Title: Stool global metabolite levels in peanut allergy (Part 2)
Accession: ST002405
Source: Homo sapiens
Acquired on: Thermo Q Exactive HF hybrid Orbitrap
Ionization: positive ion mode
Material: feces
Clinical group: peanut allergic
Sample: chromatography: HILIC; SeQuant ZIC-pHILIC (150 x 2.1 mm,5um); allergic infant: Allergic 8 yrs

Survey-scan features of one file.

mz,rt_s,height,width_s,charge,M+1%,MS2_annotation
83.0611,9,2.3e6,9,-,-,
171.1495,11,7.4e5,36,1,5,
100.0763,12,1.2e6,27,-,-,
114.0918,20,1.9e6,154,1,2,
144.9823,90,1.6e6,144,-,-,
128.9538,131,2.4e6,150,-,-,
135.1018,131,1.1e6,125,-,-,
212.0952,156,4.2e6,149,1,4,
371.3160,166,1.4e6,10,1,10,
388.3426,168,1.4e6,10,1,11,
316.2850,171,1.7e7,15,1,18,C18H38NO3+
299.2584,171,1.2e7,15,1,17,C18H35O3+
318.3005,174,1.4e6,13,1,8,
288.2536,174,1.2e6,13,1,8,C16H34NO3+
271.2271,174,1.1e6,10,1,10,C16H31O3+
297.2430,174,7.6e5,17,1,11,
549.3451,176,1.6e6,16,1,22,
259.1908,176,8.1e5,13,1,7,
404.2073,180,9.1e6,13,1,11,C22H30NO6+
155.0705,180,2.0e6,51,-,-,
387.1808,180,1.4e6,12,1,15,C22H27O6+
616.1930,180,8.1e5,16,1,31,
235.1700,181,2.5e6,13,1,7,
251.1646,183,1.5e6,13,1,12,C15H23O3+
233.1541,184,1.5e6,12,1,8,
219.1748,184,1.0e6,12,1,10,C15H23O+
300.1600,186,1.6e6,13,1,16,C18H22NO3+
225.1964,193,1.5e6,14,1,12,C13H24N2O [M+H]+
217.1591,193,1.5e6,15,1,11,C15H21O+
379.2482,193,1.4e6,17,2,23,
216.1598,193,1.1e6,10,-,-,
422.2437,193,8.7e5,14,1,28,
672.4102,193,8.3e5,21,2,69,
408.3111,194,5.0e6,11,1,14,C24H42NO4+
391.2845,194,3.8e6,11,1,14,C24H39O4+
389.1629,194,1.6e6,13,1,16,
229.1436,194,1.4e6,11,-,-,
696.4384,194,1.2e6,16,1,33,
246.1702,194,1.1e6,11,1,9,
401.2614,194,7.8e5,19,2,54,
608.3866,196,3.4e6,13,1,21,C26H58NO14+
337.2122,196,2.5e6,11,1,15,
652.4129,196,2.4e6,14,1,27,C28H62NO15+
357.2357,196,1.3e6,16,2,31,
212.1285,196,1.2e6,11,-,-,
650.3942,196,8.6e5,21,2,49,
628.3848,196,8.0e5,21,2,56,
694.4213,196,7.6e5,23,1,32,
740.4642,196,7.4e5,21,1,27,
213.1599,198,1.3e7,14,1,6,C11H21N2O2+
210.1127,198,4.4e6,12,1,6,C11H16NO3+
564.3598,198,4.4e6,14,1,18,dodecaethylene glycol; C24H50O13 [M+NH4]+
335.1967,198,3.7e6,11,1,12,C18H27N2O4+
236.1285,198,7.4e5,9,-,-,
171.1493,199,1.2e7,12,1,6,C9H19N2O+
520.3331,199,5.0e6,12,1,12,undecaethylene glycol; C22H46O12 [M+NH4]+
399.2281,202,4.2e6,11,1,29,
476.3068,202,4.1e6,16,1,13,
410.3255,202,9.2e5,15,1,33,
595.3496,203,7.9e7,13,1,35,
432.2805,203,3.7e6,9,1,13,
202.1440,203,2.9e6,9,1,6,C10H20NO3+
410.3276,203,1.0e6,15,1,30,
307.2017,205,5.0e7,11,1,15,C17H27N2O3+
388.2543,205,2.6e6,9,1,10,C16H34O9 [M+NH4]+
593.3344,205,2.3e6,13,1,27,
221.0746,205,2.2e6,11,-,-,C11H13N2OS+
344.2284,209,3.3e6,8,1,7,C14H30O8 [M+NH4]+
245.1861,209,2.1e6,9,1,9,
157.1339,209,8.0e5,8,-,-,
222.1127,209,7.5e5,9,-,-,
339.1917,211,1.0e7,7,1,7,C17H27N2O5+
300.2021,211,7.0e6,7,1,4,
182.0815,211,2.4e6,19,1,7,
275.1393,211,1.6e6,7,-,-,C15H19N2O3+
292.1552,211,7.9e5,9,-,-,
321.1812,213,1.1e7,8,1,8,C17H25N2O4+
188.1285,213,1.5e6,27,-,-,C9H18NO3+
280.1549,213,8.8e5,9,1,12,
319.1655,213,7.6e5,9,1,17,
256.1757,214,4.3e6,10,-,-,C10H22O6 [M+NH4]+
231.1706,214,3.2e6,11,1,7,
323.1968,214,1.9e6,11,1,13,C17H27N2O4+
305.1864,214,1.8e6,14,1,12,C17H25N2O3+
309.1813,214,1.6e6,11,1,11,
266.1391,214,1.3e6,14,-,-,C14H20NO4+
611.3440,214,1.2e6,9,1,38,
239.1491,214,1.2e6,11,-,-,
307.1661,214,1.0e6,13,1,16,
318.2283,214,9.5e5,8,-,-,
227.1280,214,8.0e5,11,-,-,
325.1762,218,4.6e6,17,1,7,C16H25N2O5+
158.1178,220,8.1e6,15,1,5,C8H16NO2+
229.1439,220,1.5e6,27,-,-,
185.1288,225,1.5e6,15,1,8,C9H17N2O2+
134.0603,226,2.4e6,11,1,4,
211.1332,226,2.0e6,31,-,-,Jasmonic acid; C12H18O3 [M+H]+
144.0480,228,8.4e6,14,1,3,
114.0918,228,7.0e6,17,1,2,C6H12NO+
195.1231,228,1.6e6,21,-,-,
